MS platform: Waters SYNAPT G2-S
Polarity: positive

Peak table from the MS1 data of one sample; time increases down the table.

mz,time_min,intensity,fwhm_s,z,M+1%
307.8594,1.65,3.1e2,20,-,-
206.9365,1.65,2.7e2,36,-,-
197.9160,1.65,1.9e2,20,-,-
209.9282,1.71,1.4e3,40,-,-
309.9364,1.71,9.6e2,41,-,-
179.9172,1.71,7.9e2,36,-,-
196.9125,1.71,7.3e2,28,-,-
149.9068,1.71,6.7e2,32,-,-
156.0417,1.71,4.2e2,33,-,-
166.9590,1.71,3.7e2,28,-,-
288.9225,1.71,2.7e2,23,-,-
174.9362,1.71,2.3e2,16,-,-
194.1175,1.79,1.5e3,25,-,-
269.9102,1.79,8.5e2,36,-,-
213.9219,1.79,4.8e2,20,-,-
243.8835,1.79,4.6e2,41,-,-
125.9857,1.79,4.0e2,28,-,-
241.8827,1.79,3.8e2,36,-,-
220.1114,1.79,3.6e2,32,-,-
192.9371,1.79,3.4e2,36,-,-
138.9902,1.79,3.3e2,45,-,-
325.8600,1.79,2.9e2,28,-,-
213.8880,1.79,2.5e2,36,-,-
136.0621,1.85,7.3e2,33,-,-
102.0130,1.85,5.8e2,13,-,-
132.0808,1.93,4.4e3,12,-,-
117.0574,1.93,4.2e3,15,-,-
115.0543,1.93,3.2e3,20,-,-
130.0651,1.93,2.6e3,28,-,-
157.0837,1.99,2.0e3,29,-,-
702.3624,2.05,4.5e3,21,-,-
129.1021,2.05,1.1e3,12,-,-
136.0755,2.13,1.8e3,21,-,-
524.2749,2.27,4.2e3,24,-,-
279.0928,2.27,9.1e2,142,-,-
213.1094,2.33,2.6e3,26,-,-
583.2971,2.33,2.0e3,34,-,-
582.3112,2.41,1.8e3,25,-,-
221.1379,2.47,2.4e3,34,-,-
283.1149,2.53,2.4e3,20,-,-
151.0759,2.61,1.7e3,13,-,-
258.0179,2.61,1.6e3,41,-,-
265.1045,2.61,7.7e2,17,-,-
682.3398,2.67,3.3e3,20,-,-
311.1564,2.67,1.7e3,20,-,-
267.1200,2.67,7.5e2,32,-,-
179.9910,2.67,4.1e2,49,-,-
225.0436,2.75,2.7e3,29,-,-
347.1674,2.75,2.0e3,21,-,-
629.6637,2.75,1.5e3,29,2,111
625.1973,2.75,1.0e3,21,-,-
181.0543,2.75,7.2e2,17,-,-
585.2114,2.81,3.7e3,24,2,62
589.6856,2.81,3.1e3,20,2,76
622.1821,2.81,3.0e3,29,2,53
563.2302,2.81,2.1e3,24,2,57
377.2128,2.89,3.5e3,12,-,-
582.2035,2.89,3.1e3,24,2,76
591.1903,2.89,2.0e3,29,2,45
412.2085,2.89,1.2e3,12,-,-
629.6722,2.89,8.0e2,33,-,-
625.1881,2.95,1.5e3,32,2,53
771.2958,2.95,7.4e2,37,-,-
251.1247,3.01,1.4e3,28,-,-
391.1919,3.01,1.3e3,25,-,-
301.0751,3.01,5.3e2,177,-,-
647.8426,3.01,5.2e2,37,-,-
158.1178,3.01,5.1e2,25,-,-
140.9964,3.01,4.7e2,49,-,-
626.2976,3.09,9.2e2,33,-,-
365.1055,3.09,5.4e2,60,-,-
182.0581,3.09,4.4e2,73,-,-
421.2393,3.14,2.7e3,17,-,-
317.1559,3.14,1.2e3,20,-,-
251.1264,3.14,4.2e2,53,-,-
225.9107,3.14,3.5e2,89,-,-
171.0989,3.14,3.0e2,48,-,-
650.8266,3.22,3.1e3,21,-,-
347.2033,3.22,3.0e3,17,1,21
650.6607,3.22,3.0e3,20,3,95
435.2176,3.22,1.7e3,17,-,-
241.1423,3.22,6.6e2,28,-,-
135.9921,3.22,5.8e2,69,-,-
836.8523,3.22,5.3e2,17,-,-
101.9644,3.22,4.0e2,182,-,-
357.8411,3.22,3.5e2,33,-,-
266.9146,3.22,3.2e2,45,-,-
820.8568,3.22,2.8e2,20,-,-
780.5891,3.28,3.8e3,20,-,-
836.7024,3.28,1.3e3,12,-,-
243.8842,3.28,5.9e2,25,-,-
837.7239,3.28,3.7e2,28,2,128
144.9821,3.28,3.5e2,49,-,-
732.2357,3.36,7.5e2,23,-,-
100.5100,3.36,5.5e2,32,-,-
822.2529,3.36,5.0e2,37,-,-
789.3788,3.36,4.5e2,20,-,-
257.0691,3.42,4.0e3,28,-,-
361.1811,3.42,9.8e2,23,-,-
142.9662,3.42,8.8e2,193,-,-
213.8882,3.42,4.8e2,92,-,-
112.9669,3.42,4.5e2,157,-,-
261.1298,3.42,3.9e2,37,-,-
247.8924,3.42,3.4e2,20,-,-
246.8934,3.42,2.5e2,23,-,-
299.1454,3.48,4.4e3,12,-,-
149.0237,3.48,2.3e2,96,-,-
105.9627,3.48,2.3e2,25,-,-
111.9683,3.56,6.6e2,194,-,-
127.9767,3.56,2.3e2,28,-,-
133.9750,3.56,2.0e2,35,-,-
391.2287,3.61,3.0e3,20,1,17
229.1407,3.61,2.9e3,28,-,-
243.1195,3.61,1.7e3,21,-,-
270.9083,3.61,5.7e2,97,-,-
195.9299,3.61,4.1e2,76,-,-
279.1195,3.61,4.0e2,32,-,-
287.9153,3.61,3.0e2,28,-,-
220.9325,3.61,2.0e2,28,-,-
207.0987,3.69,5.8e2,36,-,-
291.8587,3.69,4.9e2,85,-,-
665.0626,3.69,4.8e2,28,-,-
185.8853,3.69,4.6e2,48,-,-
247.8869,3.69,3.7e2,21,-,-
288.9209,3.69,3.1e2,73,-,-
308.8683,3.69,2.9e2,45,-,-
223.0944,3.75,1.2e3,16,-,-
103.9557,3.75,5.6e2,124,-,-
307.8608,3.75,5.5e2,84,-,-
775.5708,3.75,5.4e2,45,3,83
201.9572,3.75,5.0e2,33,-,-
144.9915,3.75,3.8e2,68,-,-
405.2064,3.83,8.8e2,20,-,-
199.1804,3.83,5.0e2,65,-,-
525.2268,3.83,4.8e2,33,-,-
215.9778,3.83,4.6e2,33,-,-
695.3256,3.83,4.1e2,20,-,-
158.1175,3.83,2.6e2,45,-,-
768.3584,3.89,2.0e3,28,2,88
317.1922,3.89,1.2e3,20,-,-
191.9320,3.89,5.7e2,52,-,-
168.9183,3.89,3.1e2,32,-,-
100.9569,3.95,2.7e3,248,-,-
114.9710,3.95,1.2e3,84,-,-
209.9383,3.95,8.9e2,72,-,-
131.9506,3.95,6.2e2,185,-,-
523.2696,3.95,6.1e2,16,-,-
138.9896,3.95,5.3e2,105,-,-
138.9637,3.95,5.0e2,186,-,-
196.8860,3.95,4.8e2,76,-,-
279.8643,3.95,4.5e2,36,-,-
246.8959,3.95,3.5e2,28,-,-
830.2460,3.95,3.3e2,20,-,-
623.8373,3.95,2.9e2,20,-,-
525.5618,3.95,1.9e2,25,-,-
435.2554,4.03,1.8e3,23,1,26
214.9178,4.03,5.8e2,178,-,-
331.1715,4.03,5.5e2,28,-,-
166.9589,4.03,4.2e2,76,-,-
838.7274,4.03,3.5e2,52,-,-
113.9396,4.03,3.1e2,15,-,-
262.8557,4.03,2.4e2,36,-,-
833.2530,4.08,6.5e2,53,2,60
114.9650,4.08,6.3e2,117,-,-
357.8405,4.08,3.3e2,97,-,-
250.9560,4.08,3.1e2,45,-,-
307.0811,4.08,2.8e2,28,-,-
258.8857,4.08,2.6e2,65,-,-
141.9585,4.16,1.5e3,185,-,-
193.9168,4.16,6.1e2,141,-,-
156.0416,4.16,5.3e2,88,-,-
718.3252,4.16,1.9e2,23,-,-
101.9578,4.16,1.8e2,20,-,-
102.0130,4.22,7.1e2,198,-,-
196.9119,4.22,6.5e2,110,-,-
381.0778,4.22,5.1e2,96,-,-
266.9151,4.22,4.2e2,113,-,-
217.8855,4.22,2.6e2,32,-,-
551.1784,4.30,3.6e3,15,-,-
150.9144,4.30,5.1e2,189,-,-
220.1118,4.30,4.8e2,43,-,-
157.0848,4.36,3.1e3,17,-,-
449.2330,4.36,5.5e2,36,-,-
284.0542,4.42,4.6e3,12,-,-
171.1009,4.42,4.4e3,17,-,-
413.2647,4.42,3.3e3,25,1,34
475.1477,4.42,1.9e3,15,-,-
141.9710,4.42,1.4e3,20,-,-
118.0652,4.42,1.2e3,20,-,-
477.1420,4.42,9.3e2,20,-,-
271.1525,4.42,3.5e2,48,-,-
362.2217,4.42,3.2e2,25,-,-
309.1648,4.42,2.7e2,20,-,-
127.9784,4.42,2.3e2,76,-,-
355.0723,4.42,2.0e2,36,-,-
207.0986,4.42,2.0e2,20,-,-
140.0682,4.50,4.3e3,20,-,-
257.1361,4.50,1.0e3,17,-,-
830.7444,4.50,4.0e2,60,-,-
192.9274,4.50,2.5e2,33,-,-
110.9757,4.50,2.3e2,32,-,-
271.0845,4.55,2.3e3,20,-,-
289.0570,4.55,8.7e2,20,-,-
193.1310,4.55,4.8e2,177,-,-
125.9638,4.55,2.4e2,52,-,-
479.2821,4.63,1.1e3,28,-,-
101.9400,4.63,4.5e2,125,-,-
174.1277,4.63,3.3e2,56,-,-
140.9614,4.63,1.9e2,45,-,-
690.9887,4.69,2.4e3,12,-,-
209.9284,4.69,1.1e3,77,-,-
279.0945,4.69,9.1e2,13,-,-
286.9208,4.69,8.2e2,73,-,-
185.1164,4.69,5.3e2,32,-,-
375.1950,4.69,4.9e2,33,-,-
174.9374,4.69,1.8e2,61,-,-
288.8634,4.77,2.7e2,20,-,-
191.9402,4.83,2.2e3,85,-,-
771.2942,4.83,1.4e3,32,-,-
149.9067,4.83,6.2e2,73,-,-
188.9383,4.83,5.1e2,43,-,-
291.8605,4.83,4.8e2,64,-,-
192.9321,4.83,3.8e2,52,-,-
833.7596,4.83,3.1e2,51,-,-
213.1091,4.83,3.1e2,60,-,-
158.1181,4.83,2.9e2,64,-,-
133.9119,4.83,2.7e2,89,-,-
113.9398,4.83,2.2e2,48,-,-
117.9348,4.89,1.2e3,141,-,-
250.9545,4.89,3.1e2,64,-,-
262.8568,4.89,3.1e2,41,-,-
153.9116,4.89,3.0e2,20,-,-
830.2314,4.89,2.9e2,56,-,-
288.9186,4.89,2.6e2,40,-,-
838.7248,4.89,2.3e2,28,-,-
776.6143,4.89,2.0e2,28,-,-
260.8867,4.89,1.7e2,20,-,-
184.8853,4.96,1.7e3,76,-,-
405.2445,4.96,1.6e3,36,1,24
181.9326,4.96,1.1e3,77,-,-
243.8838,4.96,5.8e2,64,-,-
124.9561,4.96,5.5e2,64,-,-
247.8908,4.96,5.3e2,53,-,-
116.9734,4.96,5.3e2,80,-,-
177.1281,4.96,4.4e2,20,-,-
185.9276,4.96,4.0e2,36,-,-
144.9920,4.96,3.2e2,28,-,-
273.8559,4.96,3.2e2,32,-,-
246.8605,4.96,2.7e2,40,-,-
218.8659,4.96,1.6e2,28,-,-
117.9596,5.02,1.3e3,234,-,-
269.9102,5.02,1.0e3,69,-,-
143.9591,5.02,4.4e2,161,-,-
182.0576,5.02,3.5e2,51,-,-
258.8882,5.02,2.8e2,25,-,-
225.9098,5.02,2.7e2,33,-,-
229.1401,5.10,1.7e3,16,-,-
250.8997,5.10,1.6e3,193,-,-
523.3072,5.10,8.0e2,36,-,-
291.8568,5.10,5.5e2,44,-,-
331.8846,5.10,3.9e2,129,-,-
188.9356,5.10,3.8e2,32,-,-
164.9210,5.10,3.7e2,69,-,-
263.9018,5.10,3.5e2,40,-,-
221.1617,5.10,2.6e2,84,-,-
110.0087,5.10,2.2e2,40,-,-
208.9437,5.16,2.6e3,80,-,-
151.9223,5.16,2.1e3,80,-,-
161.0968,5.16,8.9e2,16,-,-
136.9315,5.16,6.0e2,32,-,-
133.0646,5.16,5.5e2,36,-,-
201.8865,5.16,3.7e2,136,-,-
823.2581,5.16,3.3e2,60,-,-
177.9017,5.16,2.7e2,56,-,-
288.8600,5.16,2.4e2,36,-,-
830.7535,5.16,1.6e2,33,-,-
233.1146,5.24,3.4e3,12,-,-
218.9280,5.24,2.0e3,80,-,-
290.8583,5.24,1.9e3,76,-,-
156.8900,5.24,1.2e3,169,-,-
309.9362,5.24,1.2e3,149,-,-
114.9713,5.24,1.1e3,41,-,-
241.8842,5.24,7.0e2,73,-,-
282.2207,5.24,4.8e2,93,-,-
270.8880,5.24,4.1e2,56,-,-
193.9311,5.24,3.3e2,28,-,-
196.9121,5.30,6.8e2,64,-,-
213.9225,5.30,4.4e2,181,-,-
100.5102,5.30,3.2e2,20,-,-
839.2214,5.30,2.6e2,88,-,-
115.9641,5.35,3.1e3,249,-,-
126.9715,5.35,1.3e3,230,-,-
768.8473,5.35,1.2e3,12,-,-
223.9071,5.35,6.7e2,154,-,-
192.9287,5.35,5.6e2,40,-,-
751.1261,5.35,5.4e2,12,-,-
196.8862,5.35,5.0e2,53,-,-
307.8635,5.35,4.6e2,23,-,-
834.2488,5.35,2.6e2,20,-,-
149.0228,5.35,2.0e2,28,-,-
167.9174,5.43,2.1e3,85,-,-
422.1279,5.43,1.3e3,16,-,-
227.8839,5.43,7.2e2,64,-,-
242.8921,5.43,5.5e2,44,-,-
225.9116,5.43,5.0e2,36,-,-
195.9307,5.43,4.1e2,20,-,-
159.9574,5.43,3.8e2,61,-,-
127.9687,5.43,2.3e2,28,-,-
182.9623,5.43,1.8e2,56,-,-
236.9386,5.49,1.9e3,169,-,-
136.9218,5.49,4.6e2,40,-,-
217.8594,5.49,4.3e2,16,-,-
245.8943,5.57,2.4e3,80,-,-
197.9158,5.57,9.0e2,162,-,-
179.9172,5.57,6.1e2,76,-,-
246.8941,5.57,5.0e2,32,-,-
158.9613,5.63,1.6e3,185,-,-
755.1184,5.77,2.7e3,12,-,-
849.2190,5.97,4.7e3,44,-,-
771.2878,6.05,3.1e3,30,-,-
782.2776,6.12,2.5e3,38,-,-
832.4174,6.32,4.1e3,47,-,-
811.5141,6.32,4.0e3,26,-,-
848.4332,6.47,3.9e3,38,-,-
849.0525,6.62,2.7e3,34,-,-
810.9132,6.70,4.7e3,39,-,-
846.7574,6.76,4.7e3,35,-,-
847.9593,6.76,4.4e3,26,-,-
845.4808,6.76,4.0e3,30,-,-
809.9246,6.76,3.6e3,30,-,-
845.6724,6.83,3.0e3,35,-,-
823.3093,6.97,4.0e3,47,-,-
820.5782,7.05,1.9e3,29,-,-
113.9637,7.11,4.1e3,92,-,-
849.7851,7.11,2.5e3,25,-,-
839.5307,7.11,2.4e3,16,-,-
848.5056,7.20,2.0e3,24,-,-
771.7936,7.20,1.6e3,34,-,-
823.1801,7.26,4.3e3,21,-,-
413.2635,7.32,1.6e3,59,-,-
755.6132,7.40,1.7e3,42,-,-
799.4072,7.40,1.7e3,24,-,-
823.0777,7.46,2.5e3,42,-,-
217.1043,7.46,1.5e3,42,-,-
719.4359,7.54,1.6e3,37,-,-
593.3494,7.69,3.5e3,30,-,-
549.3215,7.69,3.2e3,26,-,-
848.0887,7.69,1.8e3,29,-,-
638.1557,7.75,4.1e3,26,-,-
505.2976,7.75,2.4e3,21,-,-
557.1614,7.75,2.3e3,17,-,-
118.0863,7.75,2.0e3,59,-,-
442.5957,7.89,4.4e3,25,-,-
650.4221,7.89,2.1e3,26,-,-
243.8838,7.89,1.6e3,38,-,-
843.5084,7.89,1.3e3,33,-,-
575.3665,7.95,4.0e3,26,-,-
606.3954,7.95,3.4e3,26,-,-
692.4399,8.04,4.2e3,17,-,-
553.3527,8.04,3.2e3,17,-,-
722.9648,8.04,3.0e3,25,-,-
117.9597,8.04,2.0e3,71,-,-
509.3256,8.10,4.5e3,26,-,-
579.6750,8.18,4.6e3,33,-,-
713.4270,8.18,4.2e3,21,-,-
332.2172,8.53,4.6e3,27,-,-
215.1443,8.75,4.7e3,25,-,-
738.2619,10.54,4.6e3,29,-,-
847.5392,10.69,4.7e3,41,-,-
795.9084,10.69,4.6e3,63,-,-
720.2547,10.69,4.6e3,29,-,-
706.1111,10.69,4.2e3,24,-,-
681.5961,10.69,4.1e3,17,-,-
698.7776,10.69,3.8e3,29,-,-
723.1244,10.75,4.5e3,21,2,81
758.6708,10.75,4.1e3,58,-,-
756.4646,10.81,4.6e3,42,-,-
732.6471,10.81,4.5e3,29,-,-
725.9586,10.81,4.3e3,41,-,-
731.6623,10.81,4.1e3,17,-,-
703.2387,10.81,4.0e3,26,-,-
773.9937,10.81,3.7e3,55,-,-
765.3052,10.89,4.4e3,41,-,-
753.0703,10.95,4.5e3,21,-,-
723.8505,10.95,4.1e3,17,-,-
740.8699,11.03,4.4e3,17,-,-
743.0772,11.03,4.1e3,26,-,-
646.4154,11.03,4.0e3,41,-,-
698.4375,11.03,4.0e3,26,-,-
717.2913,11.03,4.0e3,33,-,-
710.9484,11.03,3.9e3,26,-,-
679.2592,11.03,3.9e3,29,-,-
744.0635,11.03,3.8e3,17,-,-
751.9778,11.03,3.5e3,62,-,-
714.8436,11.03,3.4e3,34,-,-
683.2756,11.03,3.3e3,26,-,-
760.6866,11.09,4.5e3,38,-,-
777.9016,11.09,4.1e3,21,-,-
644.4103,11.09,3.6e3,41,-,-
648.4013,11.09,3.6e3,24,-,-
